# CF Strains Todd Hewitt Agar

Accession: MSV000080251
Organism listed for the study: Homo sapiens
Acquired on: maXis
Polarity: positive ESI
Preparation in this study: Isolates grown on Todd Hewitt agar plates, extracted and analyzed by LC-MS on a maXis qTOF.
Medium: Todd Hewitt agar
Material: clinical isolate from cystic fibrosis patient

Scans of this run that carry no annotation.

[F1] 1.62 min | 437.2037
mz = np.array([48.0657,84.0414,108.1255,129.0631,130.0484,135.0225,143.1213,147.0753,169.1350,200.1335,203.1073,213.0845,213.1281,227.1031,244.1279,245.1294,265.1802,276.9653,283.1530,311.0751,357.2077,423.0545])
h = np.array([7.7,9.9,9.2,7.9,48.3,9.7,8.1,61.4,24.0,7.6,23.6,7.9,8.8,45.0,100.0,10.6,8.1,7.9,7.7,8.0,8.8,8.7])

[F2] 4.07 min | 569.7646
mz = np.array([169.1343,185.1636,197.1283,229.1532,230.1134,263.1377,342.2092,353.2318,413.1924,438.6984,441.2153,473.2744,503.7310,512.7418,525.2576,525.7664,526.2678,560.7769,561.2494,561.7545,568.2403,569.7670])
h = np.array([28.7,16.7,30.3,22.6,16.8,17.2,13.1,13.1,13.1,31.5,44.0,34.7,16.6,19.2,43.7,36.4,15.8,13.1,42.4,25.7,20.4,100.0])

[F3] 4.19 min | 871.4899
mz = np.array([120.0819,213.1625,227.1047,245.1274,284.1964,326.1693,344.1807,345.1813,360.1912,428.2106,471.2230,500.3171,500.3247,528.3165,529.3263,588.3019,589.3036,590.3044,625.3948,659.3428,660.3344,871.4870])
h = np.array([11.2,10.8,11.4,15.6,14.7,16.3,80.1,23.9,12.2,32.4,12.4,15.4,22.0,38.5,19.9,100.0,22.0,13.9,11.7,21.4,25.9,68.6])

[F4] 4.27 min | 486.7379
mz = np.array([116.0718,120.0779,136.0731,139.0823,146.0952,170.0566,183.1461,212.1028,229.1529,230.1617,231.1115,244.1297,245.1253,286.1477,287.0948,309.1438,340.1235,376.1535,377.1508,402.1380,420.1464,421.1372])
h = np.array([15.5,19.1,18.4,13.6,11.7,14.9,13.9,26.6,100.0,22.3,13.8,19.9,16.5,11.0,13.5,19.8,16.3,20.8,15.0,20.3,18.7,11.7])

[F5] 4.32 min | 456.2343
mz = np.array([120.0826,132.0795,136.0757,137.0782,169.0945,185.1709,195.1643,199.1474,217.1332,227.1016,229.1569,231.1263,232.1242,235.1448,244.1250,245.1239,263.1410,288.1925,344.1823,347.1684,383.2347,416.2452])
h = np.array([28.4,10.5,100.0,14.2,10.7,10.8,10.5,10.1,11.7,23.3,18.5,10.4,10.0,61.1,15.7,14.7,10.8,15.5,13.6,10.1,11.9,11.7])

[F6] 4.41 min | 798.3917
mz = np.array([186.1347,217.1340,220.0173,229.1538,233.1242,245.1082,261.1223,262.1237,275.1712,303.1725,313.2351,341.1833,376.1864,377.1882,385.1664,424.2262,484.2435,564.2870,636.3325,647.3102,679.3555,707.4961])
h = np.array([16.1,19.6,15.5,18.5,22.5,17.0,52.3,27.8,19.6,39.1,16.6,18.1,100.0,26.3,16.3,21.0,34.2,17.2,17.0,23.0,19.0,15.7])

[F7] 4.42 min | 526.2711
mz = np.array([86.0986,155.0865,199.0718,203.8259,211.0551,217.1348,229.1532,230.1604,230.1870,237.1409,245.1268,277.1679,286.2252,298.8455,305.1456,307.2057,331.6668,383.2301,388.0926,399.2016,435.6667,473.2092])
h = np.array([20.7,30.3,17.3,18.0,16.8,32.9,100.0,35.3,17.1,19.0,28.9,17.1,19.7,21.2,25.5,16.8,16.8,64.9,20.2,73.3,17.3,17.8])

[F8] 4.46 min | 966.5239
mz = np.array([125.0966,205.0964,226.0885,227.1089,244.1237,248.1438,275.1748,341.1903,360.1912,361.1997,362.1764,365.2169,468.1372,508.2733,509.2719,607.3430,627.3934,682.6749,687.6182,721.4808,798.4467,966.5164])
h = np.array([13.3,13.8,14.0,13.1,18.7,13.3,14.6,16.4,100.0,36.4,12.3,14.6,14.4,24.8,16.4,18.5,13.8,12.5,14.0,17.0,14.8,17.2])

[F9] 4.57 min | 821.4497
mz = np.array([134.0470,211.1531,214.1301,231.1016,263.1378,325.1843,355.0725,357.2785,360.1896,361.1937,420.0009,478.0861,497.2206,523.2036,546.1487,575.1697,591.8948,607.8349,707.3820,777.3711,778.3080,796.8461])
h = np.array([15.4,12.3,19.4,17.7,17.5,11.9,10.7,11.9,100.0,23.4,13.2,11.1,11.3,13.6,13.0,11.5,12.1,10.9,31.1,10.9,11.9,13.6])

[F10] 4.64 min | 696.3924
mz = np.array([176.0634,200.1380,229.1575,230.1173,245.1117,246.1163,342.1732,355.1589,360.1906,368.2051,385.2427,387.2665,435.2433,455.2629,467.2888,472.2899,473.2694,486.2540,583.3229,633.3876,633.7679,678.4691])
h = np.array([12.8,20.0,26.0,19.8,100.0,32.1,12.8,13.4,30.2,13.8,13.4,13.0,13.0,12.6,19.0,13.0,12.6,15.4,32.7,12.8,15.4,13.6])

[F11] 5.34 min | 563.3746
mz = np.array([120.9865,159.0773,183.9470,185.1325,206.0343,224.7843,234.0061,247.0086,269.9699,278.9041,284.1909,302.9940,321.1051,324.8742,335.2608,338.0584,345.0755,349.9412,351.7061,429.0493,561.3666,563.3800])
h = np.array([12.0,14.3,15.4,10.9,14.3,15.2,13.6,12.7,14.5,14.5,11.6,16.8,10.7,10.7,10.9,11.8,11.8,11.1,14.5,13.8,12.0,100.0])

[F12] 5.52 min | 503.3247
mz = np.array([86.1060,140.1098,159.0647,159.0823,180.1170,190.8040,195.9957,225.0049,244.1680,244.2033,245.1715,260.1626,261.1687,262.1826,271.8250,272.9931,290.9328,290.9803,337.0539,390.9803,413.2610,451.6739])
h = np.array([8.7,8.9,10.5,9.7,10.2,11.3,8.9,9.5,74.0,18.4,36.4,100.0,18.3,10.5,10.0,11.7,11.8,12.2,9.0,9.4,10.2,9.2])

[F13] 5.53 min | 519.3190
mz = np.array([159.0672,182.9454,230.1060,230.1509,242.1463,260.1649,261.1665,262.1780,271.0554,276.9355,295.0329,310.0556,328.9969,337.2108,338.0912,339.0203,340.1119,343.0658,355.2116,391.3539,451.0784,510.1233])
h = np.array([12.2,14.7,12.2,12.7,13.8,100.0,45.2,17.1,13.8,15.7,13.6,14.3,12.9,13.4,15.9,17.1,16.1,12.2,14.3,15.9,12.9,12.0])

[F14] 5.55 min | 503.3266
mz = np.array([131.0013,132.0771,158.8890,164.9266,183.1441,211.0866,234.1091,237.1392,244.1661,245.1787,248.0090,254.9505,260.1648,261.0812,261.1687,299.0067,306.2654,308.9570,316.9503,355.0163,364.2068,401.0116])
h = np.array([12.8,12.1,17.7,13.9,11.7,15.2,14.6,11.7,100.0,11.9,13.0,13.9,60.7,15.0,22.7,12.8,11.3,13.2,17.4,13.0,11.5,15.9])

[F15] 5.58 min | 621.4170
mz = np.array([131.0026,156.1198,163.0378,166.9780,228.9744,233.1703,244.0212,288.0609,290.9362,300.9797,363.1606,373.1537,379.1799,397.2033,399.0318,413.2533,446.9961,490.1053,526.5101,588.8231,611.1625,621.4158])
h = np.array([25.2,15.9,13.1,14.7,14.0,15.9,12.6,15.0,14.0,14.3,14.5,13.3,13.8,15.4,12.4,19.9,14.5,13.5,13.8,14.0,13.3,100.0])

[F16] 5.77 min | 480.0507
mz = np.array([118.0849,131.0048,211.0983,212.0496,228.7355,232.9700,252.0230,258.1889,276.9121,282.8250,288.0002,295.2000,303.0761,304.0768,317.0880,319.1023,323.0312,345.0910,346.0905,347.1610,377.9771,405.9272])
h = np.array([11.7,10.2,8.7,10.9,8.9,8.6,9.2,10.4,10.2,11.7,9.7,8.4,35.7,9.4,15.8,10.0,9.6,100.0,18.5,10.5,10.2,11.0])

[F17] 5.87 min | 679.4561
mz = np.array([84.0796,112.9974,119.0850,125.0365,137.0581,247.0864,250.1204,276.8459,294.1591,332.1047,341.1021,343.1501,448.1652,466.2593,466.9893,498.9820,519.0604,572.8836,599.9359,616.9951,641.0249,679.4583])
h = np.array([11.2,14.4,13.1,11.0,12.5,12.5,11.0,10.8,16.3,12.7,12.5,11.6,13.8,12.7,11.2,11.0,14.2,11.6,13.3,11.0,16.1,100.0])

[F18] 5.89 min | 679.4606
mz = np.array([161.0136,177.0090,185.1189,219.1099,235.1141,247.0522,263.1606,283.9696,306.9793,340.9958,357.2525,370.1265,376.7917,383.0028,389.8136,395.1302,429.0695,458.3268,527.1035,556.9991,569.1597,679.4586])
h = np.array([12.4,14.2,14.0,11.4,9.1,15.2,9.3,9.3,14.0,10.6,10.0,9.1,9.1,10.2,10.6,11.4,9.6,12.0,9.8,10.2,12.6,100.0])

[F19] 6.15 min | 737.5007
mz = np.array([169.0549,187.0252,208.9549,215.1409,269.3038,306.2811,306.3248,323.3074,324.3040,347.7503,424.0237,437.1937,437.2513,438.1971,440.2094,453.1640,473.9532,591.9388,690.0183,718.6697,734.4822,737.4957])
h = np.array([13.4,11.5,11.9,11.9,13.4,15.8,10.4,28.4,26.0,12.1,10.6,80.7,14.1,14.3,12.5,10.2,10.0,11.9,13.4,10.2,12.5,100.0])

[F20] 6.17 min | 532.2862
mz = np.array([48.0092,91.0599,118.0914,119.0866,135.0793,146.9203,165.8190,198.0073,210.0080,228.0086,230.9265,306.9514,346.0176,372.0105,373.8954,389.0682,407.3826,410.1678,428.1106,437.1927,438.1957,439.1993])
h = np.array([9.1,9.6,7.9,23.5,17.0,8.9,13.8,9.3,9.0,8.4,8.2,8.9,8.6,9.4,10.1,9.1,8.0,8.9,8.3,100.0,71.2,19.3])

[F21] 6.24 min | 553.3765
mz = np.array([119.0895,159.0672,161.0199,163.0583,183.1148,190.9441,241.0247,245.1251,267.7501,270.1836,271.1885,271.9824,272.2004,273.2072,279.2527,284.2010,285.2032,285.2609,336.0364,351.1172,415.1877,437.1977])
h = np.array([2.9,4.4,2.5,3.1,2.6,2.3,3.3,2.4,2.6,30.3,14.1,2.6,31.1,6.3,2.4,100.0,17.8,2.5,3.1,3.2,2.6,5.0])

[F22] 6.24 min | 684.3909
mz = np.array([98.0408,116.0781,125.0233,129.1037,140.0816,162.9974,245.2963,270.1850,270.2508,271.1881,272.0217,272.2007,273.2039,273.2723,287.1442,314.8943,317.9921,425.2201,440.2263,527.0490,551.1176,584.8796])
h = np.array([9.9,11.9,11.3,10.5,11.1,10.1,9.9,93.8,10.9,11.9,11.1,100.0,21.3,16.7,9.9,10.3,9.9,12.5,10.9,12.5,10.5,12.9])

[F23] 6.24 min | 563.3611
mz = np.array([198.9624,271.8217,273.1935,284.2021,287.0701,292.1661,293.1706,294.1833,294.2285,295.1887,310.1763,313.2014,318.0098,324.2867,327.1389,332.1304,369.1673,379.1687,379.2035,392.9836,437.1888,452.9634])
h = np.array([6.5,7.7,7.6,11.1,8.0,50.7,15.6,100.0,7.6,28.0,19.5,7.6,7.0,9.8,9.8,7.7,9.8,6.4,7.3,6.9,9.4,6.5])

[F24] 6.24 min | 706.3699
mz = np.array([149.0193,218.0549,223.0857,225.9392,241.0741,266.1229,292.2227,306.1927,336.9408,384.6658,391.9085,403.1687,414.0057,437.1931,438.1944,439.1907,442.2724,449.7579,546.9255,563.5209,618.2555,672.2393])
h = np.array([7.4,7.0,8.0,7.3,5.7,5.8,6.0,7.0,6.5,6.8,7.5,6.1,7.3,100.0,30.2,6.0,5.7,6.1,6.3,10.8,7.3,6.0])

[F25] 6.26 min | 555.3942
mz = np.array([162.1862,172.0561,184.0818,188.0080,191.0787,191.7966,212.1569,245.0192,257.0182,265.8636,268.2358,270.1855,271.1877,272.2012,273.2047,274.2064,284.2005,285.2036,286.2035,339.1044,361.0955,383.1117])
h = np.array([3.7,3.1,3.3,3.2,3.2,3.1,3.2,3.0,3.8,3.0,3.9,13.0,9.4,56.6,7.0,4.1,100.0,23.7,4.9,3.2,3.0,3.1])

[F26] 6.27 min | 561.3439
mz = np.array([168.9774,246.9960,272.2001,273.1992,274.2064,280.1404,288.1590,288.1978,292.1675,293.1953,293.3179,294.1845,295.1859,301.0317,310.1777,312.1957,320.9661,343.0768,389.9747,398.8217,407.0016,453.0734])
h = np.array([12.0,13.2,54.3,38.1,12.0,17.4,12.7,85.9,50.8,12.0,15.1,100.0,18.3,12.9,12.2,15.8,13.9,12.2,13.2,13.6,12.7,15.3])

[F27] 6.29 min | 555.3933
mz = np.array([84.0778,127.0049,159.0622,186.0912,191.0677,195.0923,246.2437,258.9403,270.1852,271.1905,272.1994,273.0259,274.2064,284.2007,288.1387,288.1949,313.1717,337.2327,358.2716,361.0312,389.0449,469.0282])
h = np.array([9.6,10.3,9.6,9.6,9.8,11.0,9.6,11.9,40.7,12.9,50.1,10.3,10.8,100.0,9.9,26.2,11.9,12.2,9.9,11.2,9.9,10.3])

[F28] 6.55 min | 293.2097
mz = np.array([92.0548,125.0011,130.0652,144.0479,146.9517,158.0634,158.0834,159.0688,160.0748,162.0547,172.0757,183.0676,184.0734,184.1169,193.1452,196.0756,198.0935,202.0843,210.0939,211.0902,222.0951,224.1096])
h = np.array([14.4,16.9,23.4,13.7,15.3,13.3,17.3,100.0,26.3,13.5,61.9,63.1,52.9,15.5,17.1,35.6,25.0,15.3,84.7,22.5,16.7,21.2])

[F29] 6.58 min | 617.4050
mz = np.array([169.0212,177.1147,183.0716,215.1320,224.9927,227.1327,243.1121,274.8352,305.0768,320.1977,321.1978,322.0885,322.1980,326.1829,339.2065,342.9734,371.1710,385.3870,410.2239,526.8887,546.0233,615.3370])
h = np.array([13.5,10.7,10.5,11.3,9.8,10.3,8.1,9.0,8.5,100.0,19.9,11.1,9.8,8.6,8.5,9.4,9.8,11.7,8.6,9.2,8.3,10.9])

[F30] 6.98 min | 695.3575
mz = np.array([81.0755,112.0842,189.0094,196.0984,198.9173,245.0345,331.1742,379.1624,381.2302,403.2599,443.1878,445.2450,454.3007,493.2567,498.2139,525.2250,526.2285,527.2303,550.5047,551.5042,553.4994,695.3531])
h = np.array([18.1,13.7,9.3,9.5,14.1,10.6,9.9,10.2,9.3,10.6,9.9,11.7,13.9,10.6,11.3,100.0,59.6,11.3,10.2,11.9,10.2,26.3])

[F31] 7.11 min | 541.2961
mz = np.array([111.1141,151.0360,183.0972,184.0223,204.9939,211.0544,211.1299,212.1352,227.0340,229.0663,312.0151,326.9302,327.2214,351.0908,353.2307,354.2403,371.1652,372.1632,395.1617,399.2020,399.2622,541.2974])
h = np.array([6.8,16.6,19.0,6.7,6.4,7.5,15.7,6.5,6.4,9.2,6.8,7.0,7.6,8.5,21.6,8.1,39.1,9.7,6.6,21.2,8.6,100.0])

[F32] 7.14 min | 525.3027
mz = np.array([107.0820,112.0255,126.9713,169.0510,182.0941,183.0988,184.1007,187.0639,202.1098,211.1296,219.0601,329.1564,330.1699,357.1875,379.2466,379.4398,380.2425,381.8095,396.2021,421.1268,463.0248,525.2994])
h = np.array([10.4,12.6,10.7,17.5,8.8,56.7,10.1,11.8,10.4,19.6,9.0,54.8,21.7,18.2,65.9,8.8,28.4,12.0,10.4,10.1,9.4,100.0])

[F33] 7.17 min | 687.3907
mz = np.array([148.0722,168.1441,219.0368,280.2706,315.1053,329.1308,343.2210,353.1790,395.2780,458.2553,479.0877,503.2480,517.2654,518.2708,535.1356,542.3419,548.4895,549.4965,577.5129,584.3469,600.3027,687.3978])
h = np.array([13.8,10.9,16.4,17.9,30.0,15.7,11.7,13.1,30.7,11.4,12.1,12.1,14.8,13.1,11.2,23.8,13.1,31.7,19.8,11.4,11.7,100.0])

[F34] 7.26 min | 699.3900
mz = np.array([151.0183,171.1397,211.1272,270.1462,315.1059,316.1109,318.9179,395.1461,407.2748,408.2822,427.8270,466.2297,503.2445,504.2315,513.2259,539.9649,553.3317,554.3338,572.6843,614.3912,629.5566,699.3886])
h = np.array([5.7,5.0,6.5,4.9,35.2,7.8,5.4,5.2,29.7,14.7,5.7,5.3,11.3,6.8,5.1,5.2,24.8,7.4,5.1,5.4,5.5,100.0])

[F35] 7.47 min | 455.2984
mz = np.array([83.0820,135.1196,137.0770,143.0144,159.1200,205.0341,211.1300,234.9042,267.1567,267.1944,268.1595,271.0851,313.9817,321.0839,330.1556,339.2073,346.1845,366.0880,371.2408,411.2763,452.3125,455.3009])
h = np.array([7.1,9.2,5.9,7.7,10.2,7.8,11.7,6.7,38.7,7.3,14.7,6.5,6.2,8.0,6.5,6.1,7.3,6.5,7.0,9.6,6.9,100.0])

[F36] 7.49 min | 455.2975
mz = np.array([113.9676,114.8777,124.0406,138.8328,147.0241,200.1955,207.1316,211.1304,234.0032,237.0724,241.2132,257.2703,266.9443,267.1576,267.7764,268.1962,269.1640,279.1832,321.0091,324.2441,448.8692,455.2987])
h = np.array([10.3,9.8,7.4,7.5,7.1,6.0,8.1,6.8,6.8,8.1,8.1,10.4,10.3,21.2,8.0,8.4,10.0,8.4,7.1,6.8,6.5,100.0])

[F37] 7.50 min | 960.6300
mz = np.array([135.1219,267.1597,287.9670,313.6999,332.1344,332.3409,398.2348,426.6646,454.0899,455.2421,455.2979,455.3615,455.4262,456.2999,456.4016,457.3006,458.2891,527.3182,528.3240,529.3290,551.3235,561.2916])
h = np.array([2.8,2.4,2.5,2.4,2.4,2.4,2.4,2.5,3.3,2.8,100.0,4.4,2.7,26.2,2.4,7.0,2.4,27.3,12.5,3.3,2.6,2.5])

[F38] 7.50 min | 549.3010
mz = np.array([46.9368,104.9900,135.0018,149.0209,165.1492,171.0356,173.0146,183.1419,215.1033,233.1114,234.1157,245.0724,250.1807,291.0721,325.0858,375.1116,379.1699,380.1714,380.2514,383.3923,439.2679,507.2095])
h = np.array([7.8,14.6,6.7,19.3,9.2,8.1,7.0,8.7,7.8,23.6,8.6,8.4,7.4,7.8,6.5,10.1,100.0,27.3,11.9,8.9,7.4,8.6])

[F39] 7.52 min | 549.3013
mz = np.array([103.9679,104.9928,124.9878,148.1252,149.0189,149.1305,186.0533,204.1752,215.1323,233.1146,243.1342,283.2668,343.8946,351.1136,379.1697,379.2346,379.9279,380.1727,380.2224,381.1805,411.3204,415.2607])
h = np.array([6.0,5.1,7.6,5.8,6.3,5.6,5.2,5.2,6.5,33.4,6.2,7.5,7.0,5.2,100.0,6.2,6.8,13.9,6.1,14.8,6.1,5.7])

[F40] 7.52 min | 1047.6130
mz = np.array([85.0284,173.0223,279.0634,391.1695,409.2628,467.2348,472.5653,527.3167,528.3174,543.2896,544.2950,547.0000,547.2719,548.7914,549.2978,561.2975,562.2914,564.7298,756.6719,877.4891,901.5457,1047.6161])
h = np.array([11.2,14.6,11.0,11.0,11.8,18.4,12.4,12.9,11.6,100.0,35.6,11.6,11.6,13.1,48.1,60.1,26.2,13.3,11.0,10.8,34.2,32.1])

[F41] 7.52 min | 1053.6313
mz = np.array([221.0269,259.3084,276.1091,345.7701,379.1649,434.8665,528.3262,549.2999,549.3645,549.5588,549.9703,550.3019,550.3641,551.3064,553.3863,559.2556,561.2913,564.3047,565.2968,591.4122,922.0025,942.4811])
h = np.array([4.5,4.7,3.7,3.7,11.0,3.6,6.1,100.0,6.8,4.7,4.0,32.4,3.7,6.2,3.7,5.2,5.9,4.7,5.0,4.0,4.5,3.8])

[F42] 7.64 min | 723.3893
mz = np.array([83.0765,130.0564,223.0529,240.0658,242.2762,266.1067,266.1488,379.1763,381.2113,413.2738,464.0517,496.2774,525.2281,526.2324,551.5095,553.2543,554.2621,579.5317,593.6426,685.4340,720.3730,723.3960])
h = np.array([14.6,12.6,16.8,13.7,11.9,12.1,13.0,16.1,14.1,12.8,14.3,14.1,100.0,23.8,17.9,16.1,32.2,11.9,12.8,16.3,12.1,36.2])

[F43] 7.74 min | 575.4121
mz = np.array([124.0427,133.9827,196.0541,244.1146,277.0149,288.3210,311.1872,312.2015,317.0852,319.0316,323.2852,334.9477,341.1942,379.1674,401.2909,406.1879,415.3618,433.2304,435.1773,482.3383,559.2958,575.4113])
h = np.array([6.6,6.5,9.9,9.8,9.2,8.8,9.2,7.2,6.8,7.8,7.3,8.3,7.0,20.5,6.9,9.6,7.2,9.8,7.0,8.5,7.0,100.0])

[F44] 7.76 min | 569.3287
mz = np.array([74.9369,107.9684,108.0449,116.9859,133.0924,151.0369,171.0659,211.0583,211.1317,212.0615,229.0730,230.0714,242.2836,272.9867,301.1078,317.1208,381.2647,393.0036,399.1942,440.8232,509.3157,569.3278])
h = np.array([13.2,12.3,11.1,11.3,13.4,10.7,12.3,29.3,19.2,10.7,19.0,11.1,11.3,10.9,15.5,10.3,15.5,11.3,45.4,13.0,12.3,100.0])

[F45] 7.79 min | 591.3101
mz = np.array([91.0353,104.9981,177.0039,191.0259,215.0973,229.1599,233.1129,234.1143,261.1106,266.0938,275.1158,321.2583,351.2574,361.1570,410.7079,421.1809,422.1867,423.1807,544.2836,589.4029,589.4656,591.3104])
h = np.array([7.3,11.3,8.0,8.1,23.7,7.6,13.0,7.3,8.0,7.8,7.4,7.6,7.6,8.3,7.4,100.0,13.1,10.7,9.1,11.2,8.0,13.5])

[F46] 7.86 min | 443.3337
mz = np.array([97.0963,109.1045,120.0808,137.1281,140.1146,140.9370,142.9145,167.0270,212.0875,243.1156,253.1773,271.1177,285.1334,310.2378,319.1418,340.3063,341.3259,359.2018,373.3502,380.2612,440.4100,443.3304])
h = np.array([10.1,11.4,6.8,6.9,10.4,6.9,5.4,7.8,5.1,7.4,7.4,6.4,9.4,6.8,6.6,7.8,8.4,8.0,8.1,7.7,5.8,100.0])

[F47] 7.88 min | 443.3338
mz = np.array([81.0703,95.0524,95.0873,96.0863,121.0522,150.9671,151.1552,162.0598,164.9244,171.1396,179.1420,204.9828,233.1122,253.1805,283.1264,311.1594,327.2327,329.0981,341.3167,381.0603,399.2406,443.3338])
h = np.array([13.2,9.0,7.6,7.2,10.4,10.4,11.9,11.7,8.8,9.9,7.6,12.1,9.0,29.0,11.5,9.6,8.3,10.1,9.9,9.0,9.0,100.0])

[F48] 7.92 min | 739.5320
mz = np.array([86.0974,149.0146,164.0092,211.1289,211.1650,233.1159,247.0775,251.2351,297.1848,314.8558,332.1923,381.2610,382.2657,382.3420,383.2654,400.0378,507.1602,546.9445,554.3379,587.2670,608.2724,737.5125])
h = np.array([7.7,7.0,6.2,8.7,6.7,6.2,12.2,7.3,7.4,6.7,6.4,100.0,39.1,8.5,13.1,6.5,6.2,7.7,7.6,6.3,7.0,8.1])

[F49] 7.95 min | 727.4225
mz = np.array([144.8841,149.0119,177.0592,195.0053,199.0745,315.1067,316.1095,333.1207,404.2536,435.1232,435.2723,435.3083,436.3079,479.7135,523.4632,531.2778,581.3667,582.3671,591.5324,685.4236,724.4528,727.4207])
h = np.array([7.7,6.0,5.4,8.7,5.4,37.4,6.5,5.7,5.3,6.0,5.3,22.7,10.4,8.1,5.5,11.9,8.6,7.4,6.8,9.4,6.4,100.0])

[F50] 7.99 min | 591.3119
mz = np.array([104.9940,126.1594,171.1134,183.0530,189.0041,195.1033,215.0962,232.8427,276.1948,292.1648,310.1815,316.1583,328.2544,344.2892,361.1595,400.9085,411.7032,421.1799,422.1830,424.7036,544.2971,591.3155])
h = np.array([10.8,8.3,9.1,8.9,8.7,11.0,10.3,12.4,9.1,7.9,8.5,11.6,14.5,11.2,11.8,8.9,9.5,100.0,36.7,8.5,10.8,8.5])

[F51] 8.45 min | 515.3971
mz = np.array([137.0442,171.1186,181.9518,201.1246,237.0660,309.1845,309.2160,350.2561,351.7544,355.9838,363.1683,364.1807,367.1990,379.2925,411.1953,419.2227,420.2296,453.3061,456.3161,512.5191,513.2889,513.5007])
h = np.array([36.4,47.6,43.4,41.3,44.8,43.4,49.7,39.2,37.1,34.3,50.3,66.5,32.2,38.5,43.4,32.2,39.9,53.2,32.2,38.5,40.6,100.0])

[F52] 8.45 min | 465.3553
mz = np.array([111.0807,112.0255,135.0063,149.0096,156.9582,203.1483,226.0439,232.1760,239.0137,245.0318,267.0058,270.1235,311.1768,311.2927,313.2598,329.3216,353.2064,353.2662,368.3561,410.2930,463.3072,465.3521])
h = np.array([12.3,10.5,7.6,7.4,9.4,8.7,9.2,7.4,9.0,7.3,8.2,7.9,7.4,10.7,8.1,8.7,13.4,10.5,32.5,11.1,7.3,100.0])

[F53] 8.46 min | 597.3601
mz = np.array([48.0313,133.0937,151.0351,198.1446,211.0574,211.1308,212.1309,213.1397,224.9603,239.1651,242.2825,314.2809,341.2725,399.1983,400.2000,407.2727,409.2888,425.2100,493.3268,515.3856,595.3459,597.3622])
h = np.array([8.0,9.0,10.8,8.9,20.3,19.9,9.9,10.7,8.7,8.5,8.6,8.6,18.3,45.1,16.1,17.2,23.7,10.7,11.1,8.6,33.5,100.0])

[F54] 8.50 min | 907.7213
mz = np.array([130.0860,189.0754,203.8432,257.0822,326.2805,338.0878,370.9037,464.3220,465.3560,466.3555,466.4052,467.3522,468.3601,552.3414,560.5570,575.5010,597.3689,619.3612,641.2677,677.2849,695.4554,814.4861])
h = np.array([5.5,5.3,6.2,5.0,4.9,6.2,5.7,5.4,100.0,59.6,9.4,12.2,5.8,5.0,5.6,12.7,6.3,5.4,6.0,5.6,5.4,6.1])

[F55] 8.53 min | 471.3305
mz = np.array([137.1353,159.0926,187.2215,201.1899,251.0452,267.2630,279.2035,289.0647,297.0756,297.7887,307.1055,307.1333,311.2995,352.9344,359.2477,363.1693,368.3521,369.3497,375.0312,468.3583,468.4181,471.3290])
h = np.array([13.5,12.6,11.1,12.8,10.6,12.8,13.5,10.2,12.4,14.2,32.3,11.9,20.6,10.8,11.3,11.3,14.2,16.6,14.2,10.0,9.7,100.0])

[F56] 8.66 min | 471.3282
mz = np.array([101.0634,104.9939,135.1194,143.1069,144.0120,146.0637,159.0871,172.0377,188.0715,239.0657,299.2613,326.9985,331.0117,342.0060,369.2740,371.1673,388.8564,428.2339,439.4505,468.4340,471.3295])
h = np.array([11.1,9.4,12.7,8.8,6.1,11.1,17.5,9.0,10.0,9.6,6.1,8.3,6.0,6.9,9.2,8.8,6.7,15.7,5.4,7.1,100.0])

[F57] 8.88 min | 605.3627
mz = np.array([83.0801,104.9947,132.1047,160.0314,182.1155,233.1158,242.8459,262.1490,283.2650,326.1796,349.9299,367.2904,379.1715,380.1718,407.1993,407.2944,408.2014,431.3085,435.2305,443.0001,464.4329,603.4021])
h = np.array([11.5,14.0,10.5,9.4,11.5,10.9,10.3,17.5,10.5,10.9,13.8,9.6,22.6,17.3,100.0,11.7,35.3,9.9,18.7,9.6,10.7,21.8])

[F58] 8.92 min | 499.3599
mz = np.array([57.0522,142.0270,158.9594,160.0566,184.8810,202.1125,203.1595,243.1155,304.6745,319.0813,339.2289,359.2085,441.2112,457.3316,463.3454,478.2171,479.1609,493.3501,495.8612,497.2788,499.3585])
h = np.array([7.5,6.3,6.5,6.4,4.2,6.1,6.3,4.9,3.8,6.3,5.5,4.2,3.6,3.6,3.4,5.5,3.8,3.7,3.3,3.4,100.0])

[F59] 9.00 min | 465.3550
mz = np.array([95.0815,118.0744,157.0805,214.1075,224.0639,292.1960,300.0569,313.1968,353.2253,353.2816,375.3352,422.3521,433.4091,459.8739,463.3334,465.3558])
h = np.array([11.6,9.9,9.7,6.2,13.1,10.0,7.6,8.9,8.9,10.4,6.1,6.4,10.8,4.5,17.4,100.0])

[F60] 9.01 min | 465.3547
mz = np.array([79.0533,80.9469,162.0498,167.0760,210.1265,212.0905,231.2533,233.1556,240.1493,296.9485,298.3447,308.1198,319.1349,331.1136,353.2316,354.2393,356.2581,368.4081,462.3752,463.2496,463.3268,465.3562])
h = np.array([3.5,5.1,4.4,4.0,3.8,3.2,4.0,4.6,4.4,3.8,3.9,5.0,4.1,4.4,16.7,3.8,3.6,3.5,3.6,4.0,3.2,100.0])
